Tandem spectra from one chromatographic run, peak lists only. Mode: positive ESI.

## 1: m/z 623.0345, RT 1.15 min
major [over 50%]: 623.033
moderate [10 to 50%]: 111.063 / 112.050 / 130.085 / 156.077 / 157.015 / 200.041 / 242.185 / 285.069 / 365.136 / 394.116 / 413.020 / 450.798 / 471.929 / 477.999 / 484.427 / 496.937 / 497.208 / 539.999 / 547.388 / 565.829 / 580.698

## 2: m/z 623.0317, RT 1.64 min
major [over 50%]: 188.065 / 205.091 / 540.002 / 623.026
moderate [10 to 50%]: 112.050 / 136.080 / 171.069 / 261.062 / 279.063 / 295.023 / 302.953 / 335.095 / 339.206 / 371.976 / 427.352 / 458.016 / 462.472 / 475.209 / 475.991 / 477.988 / 505.997 / 558.030

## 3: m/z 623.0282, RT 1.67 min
major [over 50%]: 540.003 / 623.034
moderate [10 to 50%]: 210.040 / 217.062 / 227.071 / 268.958 / 284.861 / 311.248 / 312.041 / 317.214 / 341.994 / 379.986 / 384.970 / 386.012 / 387.009 / 447.159 / 450.997 / 456.018 / 493.015 / 493.063 / 558.018 / 593.090

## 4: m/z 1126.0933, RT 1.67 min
major [over 50%]: 205.095
moderate [10 to 50%]: 188.068 / 227.075 / 249.077 / 651.056 / 922.012
minor [up to 10%]: 115.052 / 118.058 / 146.058 / 189.072 / 206.098 / 267.093 / 366.311 / 677.922 / 922.984 / 923.026 / 983.818

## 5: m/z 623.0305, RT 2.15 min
major [over 50%]: 540.005 / 623.033
moderate [10 to 50%]: 98.058 / 115.035 / 165.024 / 351.951 / 352.896 / 369.901 / 377.962 / 384.939 / 394.847 / 403.054 / 411.048 / 413.975 / 415.978 / 420.990 / 455.038 / 457.093 / 475.951 / 493.982 / 497.009 / 503.122

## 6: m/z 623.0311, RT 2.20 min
major [over 50%]: 540.005 / 623.027
moderate [10 to 50%]: 137.067 / 152.053 / 248.973 / 251.035 / 292.923 / 300.839 / 313.845 / 382.217 / 426.884 / 450.005 / 450.912 / 453.842 / 473.922 / 486.674 / 491.083 / 500.311 / 529.175 / 540.055 / 541.002 / 542.886

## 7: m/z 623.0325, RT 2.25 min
major [over 50%]: 305.036 / 477.977 / 623.030
moderate [10 to 50%]: 112.050 / 133.105 / 167.140 / 206.966 / 309.252 / 323.226 / 342.226 / 351.075 / 351.955 / 393.978 / 404.908 / 408.894 / 430.234 / 451.681 / 469.829 / 478.995 / 509.541 / 540.008 / 605.383

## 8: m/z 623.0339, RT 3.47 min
major [over 50%]: 413.983 / 623.037
moderate [10 to 50%]: 112.052 / 115.033 / 152.050 / 170.044 / 181.089 / 200.041 / 311.936 / 339.158 / 341.105 / 353.953 / 372.175 / 407.007 / 427.328 / 464.874 / 478.991 / 488.000 / 511.257 / 517.013 / 540.024 / 602.042

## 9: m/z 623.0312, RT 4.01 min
major [over 50%]: 623.025
moderate [10 to 50%]: 113.054 / 237.212 / 244.135 / 251.108 / 284.922 / 361.938 / 374.981 / 375.069 / 383.151 / 383.221 / 393.962 / 404.169 / 408.959 / 413.967 / 432.931 / 488.949 / 490.947 / 505.296 / 520.504 / 530.035 / 540.010

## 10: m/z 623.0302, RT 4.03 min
major [over 50%]: 623.030
moderate [10 to 50%]: 115.037 / 148.059 / 171.111 / 181.076 / 205.168 / 213.158 / 243.111 / 329.150 / 336.939 / 341.083 / 356.058 / 393.048 / 398.053 / 409.232 / 483.951 / 490.953 / 500.108 / 523.989 / 539.150 / 540.004 / 558.016

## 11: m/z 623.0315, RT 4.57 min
major [over 50%]: 175.105 / 382.918 / 623.035
moderate [10 to 50%]: 223.087 / 229.148 / 244.139 / 267.936 / 269.937 / 285.174 / 320.118 / 332.956 / 341.161 / 396.073 / 458.936 / 473.284 / 492.937 / 496.080 / 501.123 / 539.994 / 558.023 / 620.766 / 621.271

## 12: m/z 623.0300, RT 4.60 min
major [over 50%]: 107.024 / 171.106 / 173.124 / 178.122 / 201.221 / 217.068 / 226.967 / 387.010 / 400.238 / 413.979 / 426.806 / 446.126 / 455.993 / 466.049 / 474.768 / 508.429 / 545.098 / 623.026
moderate [10 to 50%]: 142.938 / 209.108 / 337.199 / 424.968

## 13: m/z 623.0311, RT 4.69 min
major [over 50%]: 623.036
moderate [10 to 50%]: 98.001 / 110.073 / 127.092 / 148.052 / 156.085 / 185.162 / 193.121 / 203.140 / 207.106 / 228.142 / 232.087 / 253.084 / 298.125 / 341.145 / 353.949 / 411.245 / 416.828 / 429.121 / 458.228 / 484.721 / 540.005

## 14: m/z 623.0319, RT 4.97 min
major [over 50%]: 173.121 / 623.024
moderate [10 to 50%]: 104.107 / 115.084 / 120.085 / 121.067 / 184.065 / 280.060 / 281.109 / 386.091 / 410.274 / 430.040 / 437.206 / 438.192 / 450.786 / 495.048 / 498.242 / 506.955 / 514.191 / 528.169 / 532.890 / 540.006

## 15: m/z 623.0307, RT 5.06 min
major [over 50%]: 102.071 / 116.069 / 120.080 / 177.049 / 204.088 / 212.120 / 227.066 / 229.092 / 245.124 / 246.933 / 338.112 / 346.224 / 347.272 / 357.234 / 411.972 / 437.199 / 438.189 / 476.229 / 540.007 / 558.023 / 572.517 / 576.129

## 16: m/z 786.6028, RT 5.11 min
major [over 50%]: 184.070
moderate [10 to 50%]: 136.078 / 185.072 / 186.072 / 187.074 / 437.187 / 516.331 / 612.570 / 624.599 / 784.594
minor [up to 10%]: 137.055 / 170.080 / 203.058 / 235.085 / 238.137 / 240.077 / 261.113 / 423.102 / 461.853 / 509.317 / 648.103 / 711.879

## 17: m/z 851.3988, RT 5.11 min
major [over 50%]: 437.189
moderate [10 to 50%]: 120.081 / 195.134 / 423.245 / 438.195 / 441.218 / 552.727
minor [up to 10%]: 214.160 / 217.094 / 332.194 / 339.188 / 380.141 / 383.194 / 399.256 / 438.941 / 529.258 / 566.147 / 594.859 / 612.595 / 679.809 / 762.293 / 796.422

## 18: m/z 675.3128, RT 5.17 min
major [over 50%]: 437.192
moderate [10 to 50%]: 261.106 / 268.131 / 438.194 / 439.199
minor [up to 10%]: 115.035 / 119.082 / 149.133 / 189.092 / 204.082 / 244.121 / 262.111 / 302.881 / 401.125 / 414.938 / 439.258 / 440.830 / 446.315 / 515.843 / 539.039 / 575.508 / 606.166

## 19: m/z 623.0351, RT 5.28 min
major [over 50%]: 437.189 / 623.037
moderate [10 to 50%]: 132.093 / 148.057 / 210.107 / 230.008 / 307.141 / 321.207 / 331.188 / 339.048 / 356.216 / 405.328 / 438.207 / 502.814 / 533.162 / 538.913 / 540.018 / 562.904 / 579.220 / 584.875 / 619.804 / 621.171

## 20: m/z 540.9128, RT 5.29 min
major [over 50%]: 352.946 / 354.943 / 379.032
moderate [10 to 50%]: 152.999 / 200.954 / 210.065 / 353.949 / 355.949 / 380.031 / 381.029 / 382.032 / 444.922 / 538.915 / 540.913
minor [up to 10%]: 181.066 / 182.071 / 202.950 / 274.026 / 299.103 / 356.941 / 381.074 / 461.941

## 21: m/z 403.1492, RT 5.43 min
major [over 50%]: 403.148
moderate [10 to 50%]: 252.269
minor [up to 10%]: 97.061 / 105.085 / 115.090 / 140.074 / 157.038 / 166.103 / 184.068 / 187.088 / 193.096 / 253.100 / 264.263 / 270.015 / 275.119 / 276.869 / 295.139 / 299.180 / 306.935 / 310.134 / 367.172 / 373.166

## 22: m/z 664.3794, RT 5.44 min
major [over 50%]: 437.190
moderate [10 to 50%]: 145.049 / 164.990 / 185.052 / 197.175 / 243.130 / 250.181 / 250.214 / 264.911 / 300.902 / 355.230 / 357.015 / 412.217 / 437.260 / 438.199 / 439.195 / 441.039 / 453.199 / 496.903 / 553.148 / 594.704
minor [up to 10%]: 573.097

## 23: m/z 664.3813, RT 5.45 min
major [over 50%]: 437.190
moderate [10 to 50%]: 133.082 / 148.978 / 250.176 / 342.814 / 367.153 / 387.150 / 414.003 / 433.171 / 438.199 / 439.199 / 481.980 / 576.419
minor [up to 10%]: 164.915 / 201.119 / 240.132 / 264.261 / 320.188 / 360.993 / 431.257 / 454.809 / 537.038

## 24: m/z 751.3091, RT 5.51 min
major [over 50%]: 437.193
moderate [10 to 50%]: 120.078 / 138.053 / 184.070 / 217.074 / 323.670 / 326.257 / 333.144 / 337.101 / 353.266 / 365.916 / 431.072 / 438.194 / 511.203 / 580.182 / 595.068 / 596.737 / 609.906 / 639.096 / 710.379 / 711.378
minor [up to 10%]: 338.247

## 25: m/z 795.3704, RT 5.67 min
major [over 50%]: 437.191
moderate [10 to 50%]: 437.290 / 438.195 / 453.170 / 653.998
minor [up to 10%]: 142.943 / 184.069 / 188.036 / 194.061 / 194.999 / 204.105 / 307.058 / 367.127 / 374.789 / 439.197 / 472.211 / 478.692 / 497.329 / 606.551 / 641.083 / 718.169 / 723.185

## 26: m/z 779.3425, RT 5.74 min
major [over 50%]: 437.190 / 438.196
moderate [10 to 50%]: 257.129 / 288.210 / 292.196 / 338.116 / 341.249 / 362.264 / 365.132 / 369.202 / 403.194 / 439.193 / 451.864 / 453.158 / 457.285 / 480.960 / 502.766 / 645.136
minor [up to 10%]: 365.270 / 366.142 / 536.960 / 712.729

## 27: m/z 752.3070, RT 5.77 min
major [over 50%]: 437.189
moderate [10 to 50%]: 184.073 / 337.101 / 438.194
minor [up to 10%]: 138.049 / 174.146 / 217.059 / 241.178 / 275.129 / 303.192 / 337.268 / 338.106 / 338.237 / 339.144 / 365.115 / 397.050 / 408.304 / 409.160 / 453.162 / 548.385 / 633.430 / 750.603

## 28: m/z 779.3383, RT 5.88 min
major [over 50%]: 437.192 / 438.194
moderate [10 to 50%]: 96.922 / 133.102 / 146.978 / 184.071 / 264.271 / 285.137 / 296.856 / 303.226 / 304.221 / 305.134 / 315.220 / 364.275 / 365.137 / 366.151 / 369.297 / 409.309 / 438.255 / 552.176 / 553.246 / 569.045

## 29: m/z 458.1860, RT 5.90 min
major [over 50%]: 319.190 / 337.202
moderate [10 to 50%]: 119.084 / 131.023 / 136.921 / 338.205 / 355.213 / 435.172
minor [up to 10%]: 107.082 / 109.028 / 121.069 / 121.091 / 133.066 / 154.932 / 227.173 / 242.071 / 264.263 / 272.967 / 320.196 / 341.182 / 356.220 / 405.296

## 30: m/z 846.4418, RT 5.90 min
major [over 50%]: 119.083 / 415.211 / 437.192
moderate [10 to 50%]: 120.087 / 135.076 / 184.071 / 281.136 / 416.214
minor [up to 10%]: 120.117 / 147.063 / 175.115 / 268.707 / 282.136 / 282.160 / 284.134 / 338.112 / 416.341 / 417.218 / 418.233 / 435.873 / 465.338 / 565.106

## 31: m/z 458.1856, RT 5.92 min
major [over 50%]: 319.191 / 337.205
moderate [10 to 50%]: 135.079 / 320.192 / 338.210 / 355.212
minor [up to 10%]: 119.082 / 136.919 / 158.013 / 228.984 / 231.091 / 247.095 / 247.214 / 264.271 / 269.010 / 271.121 / 303.215 / 304.211 / 319.072 / 339.207 / 356.222 / 403.773

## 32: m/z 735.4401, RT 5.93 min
major [over 50%]: 437.191
moderate [10 to 50%]: 184.073 / 303.230 / 320.153 / 321.212 / 321.243 / 438.193
minor [up to 10%]: 185.076 / 191.101 / 314.092 / 319.314 / 322.237 / 341.171 / 395.254 / 414.695 / 435.093 / 435.180 / 439.187 / 459.169 / 490.128 / 512.089 / 652.371

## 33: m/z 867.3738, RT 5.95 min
major [over 50%]: 453.166
moderate [10 to 50%]: 184.072 / 303.223 / 437.189 / 454.171 / 455.165
minor [up to 10%]: 138.056 / 204.082 / 223.131 / 231.128 / 365.137 / 403.282 / 438.209 / 452.679 / 454.271 / 465.350 / 530.173 / 534.130 / 605.231 / 635.497 / 691.056 / 746.573

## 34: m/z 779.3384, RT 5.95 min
major [over 50%]: 437.191
moderate [10 to 50%]: 184.072 / 239.114 / 303.223 / 305.245 / 320.850 / 335.223 / 363.214 / 365.133 / 365.259 / 366.135 / 367.145 / 395.258 / 401.467 / 419.258 / 438.195 / 475.214
minor [up to 10%]: 351.221 / 364.287 / 401.189 / 467.110 / 485.067

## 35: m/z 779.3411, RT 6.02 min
major [over 50%]: 437.192
moderate [10 to 50%]: 184.070 / 365.136 / 365.233 / 366.131 / 438.196
minor [up to 10%]: 274.085 / 361.239 / 365.188 / 365.297 / 370.869 / 373.181 / 415.212 / 418.213 / 438.288 / 439.152 / 439.202 / 453.160 / 589.229 / 605.056 / 628.207 / 683.016

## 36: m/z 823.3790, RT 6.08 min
major [over 50%]: 437.191
moderate [10 to 50%]: 409.170 / 438.191
minor [up to 10%]: 119.088 / 136.054 / 147.069 / 184.077 / 308.089 / 331.124 / 365.171 / 366.258 / 406.292 / 407.171 / 407.308 / 410.169 / 411.197 / 425.144 / 439.196 / 440.838 / 450.191 / 491.304 / 521.153

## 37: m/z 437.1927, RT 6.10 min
major [over 50%]: 437.191
moderate [10 to 50%]: 303.116
minor [up to 10%]: 98.984 / 119.086 / 162.034 / 171.077 / 185.011 / 194.982 / 229.080 / 238.905 / 244.111 / 252.161 / 254.100 / 255.211 / 259.092 / 259.145 / 264.116 / 304.123 / 391.036 / 407.176 / 420.799 / 432.171

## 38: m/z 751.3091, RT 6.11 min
major [over 50%]: 437.192
moderate [10 to 50%]: 337.102 / 438.193
minor [up to 10%]: 147.077 / 152.109 / 184.071 / 263.144 / 335.180 / 335.223 / 335.289 / 337.165 / 337.230 / 338.117 / 338.240 / 341.263 / 435.910 / 437.281 / 439.197 / 442.221 / 465.187 / 474.205 / 486.759

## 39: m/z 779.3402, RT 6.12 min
major [over 50%]: 437.191
moderate [10 to 50%]: 365.133 / 438.193
minor [up to 10%]: 185.075 / 362.245 / 363.146 / 364.674 / 367.262 / 369.129 / 427.312 / 439.195 / 456.184 / 465.230 / 481.292 / 521.126 / 545.312 / 566.161 / 597.495 / 598.516 / 605.017 / 721.513 / 744.472

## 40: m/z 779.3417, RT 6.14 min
major [over 50%]: 437.191
moderate [10 to 50%]: 365.137 / 438.195
minor [up to 10%]: 119.087 / 120.113 / 123.958 / 225.087 / 361.247 / 363.244 / 365.179 / 365.227 / 366.141 / 368.236 / 411.693 / 438.259 / 439.204 / 468.951 / 487.685 / 521.521 / 530.201 / 649.045 / 681.231

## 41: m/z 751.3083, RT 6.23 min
major [over 50%]: 437.191
moderate [10 to 50%]: 337.103 / 438.196
minor [up to 10%]: 104.106 / 119.089 / 163.058 / 169.094 / 259.090 / 282.134 / 313.267 / 335.211 / 336.221 / 337.231 / 338.109 / 367.142 / 395.262 / 417.226 / 439.202 / 440.197 / 453.166 / 566.336 / 659.214

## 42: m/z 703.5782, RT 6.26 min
major [over 50%]: 184.071
moderate [10 to 50%]: 185.077 / 437.190
minor [up to 10%]: 119.081 / 120.089 / 124.087 / 125.002 / 184.036 / 268.262 / 271.943 / 292.159 / 313.272 / 318.292 / 321.225 / 337.100 / 393.257 / 452.100 / 481.305 / 528.116 / 540.874 / 660.328 / 703.572

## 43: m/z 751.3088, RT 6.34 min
major [over 50%]: 437.192
moderate [10 to 50%]: 337.102 / 438.196
minor [up to 10%]: 337.233 / 338.105 / 439.200

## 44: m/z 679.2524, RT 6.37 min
major [over 50%]: 337.103 / 365.134
moderate [10 to 50%]: 267.129 / 338.106 / 366.138 / 367.141 / 437.193
minor [up to 10%]: 111.047 / 127.074 / 129.056 / 274.226 / 341.179 / 364.276 / 365.193 / 367.231 / 369.248 / 381.146 / 407.718 / 453.145 / 478.344 / 501.830 / 519.498

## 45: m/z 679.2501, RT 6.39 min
major [over 50%]: 365.134
moderate [10 to 50%]: 337.104 / 338.110 / 366.138 / 437.192
minor [up to 10%]: 184.072 / 266.184 / 322.134 / 343.205 / 363.207 / 365.176 / 365.201 / 389.795 / 390.200 / 408.208 / 438.201 / 439.179 / 441.068 / 503.216 / 525.373 / 618.217 / 641.294

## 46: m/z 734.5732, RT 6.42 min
major [over 50%]: 184.072 / 437.192
moderate [10 to 50%]: 104.111 / 185.076 / 321.228 / 438.194 / 489.134
minor [up to 10%]: 119.085 / 133.063 / 235.998 / 281.260 / 320.233 / 321.216 / 353.112 / 392.311 / 437.252 / 496.345 / 518.327 / 567.159 / 633.240 / 700.427 / 717.252

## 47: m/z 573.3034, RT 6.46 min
major [over 50%]: 313.270
moderate [10 to 50%]: 155.010 / 261.033 / 314.273
minor [up to 10%]: 98.985 / 109.028 / 124.998 / 149.060 / 173.018 / 184.071 / 239.230 / 240.237 / 243.019 / 282.177 / 314.312 / 335.078 / 371.206 / 403.218 / 417.990 / 433.233 / 512.085 / 530.430

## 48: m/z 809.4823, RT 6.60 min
major [over 50%]: 395.275 / 437.191
moderate [10 to 50%]: 184.072 / 396.276 / 438.193 / 439.195
minor [up to 10%]: 95.087 / 186.073 / 250.196 / 271.164 / 282.281 / 390.294 / 391.292 / 392.312 / 393.329 / 394.329 / 397.181 / 438.267 / 498.269 / 552.506 / 565.173 / 643.234

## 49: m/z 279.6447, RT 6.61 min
major [over 50%]: 133.065 / 133.099 / 136.928 / 149.022
moderate [10 to 50%]: 93.075 / 95.084 / 97.102 / 107.083 / 112.898 / 119.089 / 134.071 / 135.120 / 137.130 / 147.120 / 149.126 / 158.038 / 161.130 / 163.020 / 165.124 / 184.071 / 245.228 / 255.093

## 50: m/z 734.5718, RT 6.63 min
major [over 50%]: 184.071
moderate [10 to 50%]: 185.074 / 437.192
minor [up to 10%]: 95.083 / 104.108 / 108.090 / 125.001 / 134.024 / 243.887 / 267.259 / 313.269 / 320.249 / 339.285 / 365.134 / 392.316 / 394.176 / 395.268 / 405.189 / 452.270 / 479.136 / 518.310 / 603.878

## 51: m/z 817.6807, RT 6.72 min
major [over 50%]: 184.072
moderate [10 to 50%]: 185.076 / 518.325
minor [up to 10%]: 104.103 / 124.996 / 184.114 / 186.075 / 231.079 / 294.160 / 314.279 / 339.292 / 366.327 / 397.249 / 407.268 / 422.243 / 459.252 / 502.378 / 519.320 / 520.307 / 546.277 / 555.151 / 817.677

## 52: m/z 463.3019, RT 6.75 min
major [over 50%]: 463.300
moderate [10 to 50%]: 124.934 / 124.998 / 127.087 / 147.118 / 150.996 / 156.075 / 156.092 / 171.056 / 175.084 / 175.115 / 246.106 / 264.261 / 321.235 / 331.181 / 340.228 / 341.241 / 349.113 / 370.146 / 385.174 / 411.810 / 439.704

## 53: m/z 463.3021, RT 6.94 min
major [over 50%]: 463.300
moderate [10 to 50%]: 125.001 / 129.155 / 146.985 / 154.937 / 164.918 / 180.964 / 185.073 / 189.005 / 204.136 / 210.967 / 217.115 / 227.201 / 241.002 / 264.271 / 273.154 / 287.155 / 310.292 / 333.228 / 337.203 / 403.103 / 423.233

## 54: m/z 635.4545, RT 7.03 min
major [over 50%]: 355.211 / 365.133
moderate [10 to 50%]: 133.084 / 242.282 / 259.121 / 291.191 / 291.232 / 321.242 / 337.199 / 356.215 / 366.135 / 525.177 / 581.245 / 582.248
minor [up to 10%]: 184.070 / 337.024 / 337.101 / 363.233 / 365.188 / 393.085 / 393.116 / 477.231

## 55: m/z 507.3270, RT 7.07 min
major [over 50%]: 104.107 / 184.070 / 507.325
moderate [10 to 50%]: 124.997 / 140.070 / 167.086 / 182.996 / 287.149 / 367.319 / 443.258 / 461.260 / 462.259 / 493.346
minor [up to 10%]: 98.984 / 116.069 / 136.927 / 185.062 / 195.004 / 343.307 / 352.231 / 364.127 / 414.229

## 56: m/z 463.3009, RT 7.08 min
major [over 50%]: 463.299
moderate [10 to 50%]: 110.074 / 122.066 / 123.118 / 134.092 / 164.075 / 173.017 / 180.117 / 184.073 / 209.188 / 253.112 / 289.264 / 292.311 / 296.325 / 320.298 / 322.304 / 367.968 / 403.169
minor [up to 10%]: 173.132 / 210.127 / 412.080 / 421.316

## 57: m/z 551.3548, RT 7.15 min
major [over 50%]: 551.352
moderate [10 to 50%]: 95.087 / 111.076 / 119.082 / 123.119 / 155.010 / 184.073 / 207.994 / 249.212 / 256.314 / 270.313 / 271.315 / 301.129 / 319.189 / 339.220 / 353.755 / 368.328 / 513.128 / 549.363
minor [up to 10%]: 173.025 / 297.103 / 439.337

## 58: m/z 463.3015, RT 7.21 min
major [over 50%]: 463.300
moderate [10 to 50%]: 294.312
minor [up to 10%]: 121.082 / 128.104 / 149.128 / 155.063 / 156.076 / 184.071 / 185.073 / 186.082 / 187.088 / 196.055 / 196.985 / 199.083 / 210.961 / 301.133 / 312.314 / 322.298 / 338.177 / 383.240 / 448.319 / 461.344

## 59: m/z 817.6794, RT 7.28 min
major [over 50%]: 184.071
moderate [10 to 50%]: 185.075 / 419.183
minor [up to 10%]: 124.997 / 184.108 / 186.073 / 817.675

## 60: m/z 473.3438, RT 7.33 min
major [over 50%]: 473.345
moderate [10 to 50%]: 184.069 / 252.146
minor [up to 10%]: 91.054 / 102.053 / 107.088 / 149.097 / 230.092 / 237.996 / 243.142 / 255.249 / 283.167 / 296.305 / 302.725 / 304.162 / 315.701 / 325.288 / 343.150 / 394.286 / 412.957 / 456.316 / 468.701

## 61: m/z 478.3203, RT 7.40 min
major [over 50%]: 478.319
minor [up to 10%]: 98.974 / 108.092 / 117.987 / 133.086 / 156.142 / 167.006 / 177.038 / 184.071 / 197.016 / 251.096 / 283.153 / 295.205 / 298.974 / 327.677 / 355.301 / 358.279 / 423.335 / 434.259 / 448.409 / 453.284 / 476.451

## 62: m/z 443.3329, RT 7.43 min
major [over 50%]: 443.331
moderate [10 to 50%]: 104.101 / 129.137 / 133.100 / 176.042 / 181.023 / 186.159 / 189.016 / 252.262 / 261.134 / 271.121 / 311.283 / 313.152 / 313.202 / 338.306 / 350.179 / 357.256 / 396.259 / 413.316 / 419.259 / 433.337 / 441.250

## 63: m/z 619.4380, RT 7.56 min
major [over 50%]: 619.437
moderate [10 to 50%]: 286.309
minor [up to 10%]: 133.084 / 166.100 / 172.105 / 179.126 / 180.088 / 184.072 / 194.111 / 201.128 / 270.321 / 288.315 / 290.079 / 292.237 / 297.233 / 301.982 / 338.346 / 349.166 / 365.146 / 412.775 / 429.319 / 437.239

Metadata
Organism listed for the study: Homo sapiens
Mass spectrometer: maXis
Dose: pH 8
Data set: WinCF pH Experiment Dec 2015
MassIVE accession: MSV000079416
